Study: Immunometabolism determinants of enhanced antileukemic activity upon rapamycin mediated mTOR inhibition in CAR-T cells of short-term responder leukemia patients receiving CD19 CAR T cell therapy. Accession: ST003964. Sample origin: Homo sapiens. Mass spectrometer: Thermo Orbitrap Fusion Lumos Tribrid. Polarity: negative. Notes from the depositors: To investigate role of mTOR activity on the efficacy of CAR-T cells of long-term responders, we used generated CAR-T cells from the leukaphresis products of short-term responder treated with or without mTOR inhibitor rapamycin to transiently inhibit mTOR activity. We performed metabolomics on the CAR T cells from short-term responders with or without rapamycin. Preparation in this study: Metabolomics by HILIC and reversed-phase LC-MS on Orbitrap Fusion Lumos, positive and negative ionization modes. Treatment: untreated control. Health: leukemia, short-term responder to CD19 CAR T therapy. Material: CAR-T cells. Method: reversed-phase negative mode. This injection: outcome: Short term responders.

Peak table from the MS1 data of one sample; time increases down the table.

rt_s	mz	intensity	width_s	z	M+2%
857	683.033	2.5e5	23	-	-
857	560.998	2.5e5	10	-	-
857	631.020	2.5e5	8	-	-
857	584.998	2.4e5	33	-	-
857	317.161	2.1e5	4	-	-
857	613.011	1.9e5	10	-	-
857	553.049	1.8e5	9	-	-
857	591.047	1.7e5	4	-	-
857	552.273	4.5e5	4	-	-
857	635.015	2.3e5	14	-	-
857	609.037	1.9e5	19	-	-
858	355.285	3.4e5	6	-	-
858	118.927	3.3e5	6	-	-
858	623.034	2.1e5	6	-	-
859	831.595	5.9e5	91	-	-
859	410.990	1.8e5	5	-	-
859	299.150	1.6e5	8	-	-
860	190.928	5.4e5	56	-	-
860	593.004	1.9e5	13	-	-
860	609.017	3.4e5	62	-	-
860	595.040	2.6e5	22	-	-
860	853.579	2.5e5	54	-	-
860	569.004	2.3e5	36	-	-
860	441.036	2.2e5	21	-	-
860	621.017	2.1e5	6	-	-
860	842.555	1.9e5	10	-	-
860	629.061	1.8e5	11	-	-
860	345.156	1.8e5	7	-	-
860	187.098	1.6e5	10	-	-
860	552.992	1.6e5	5	-	-
861	502.294	5.6e5	5	-	-
861	118.926	3.4e5	6	-	-
861	194.906	2.1e5	36	-	-
862	297.244	6.1e5	6	-	-
863	371.280	4.1e5	8	-	-
863	639.028	2.8e5	18	-	-
863	343.140	2.5e5	66	-	-
863	697.048	2.4e5	6	-	-
863	725.043	2.1e5	13	-	-
863	148.919	2.1e5	53	-	-
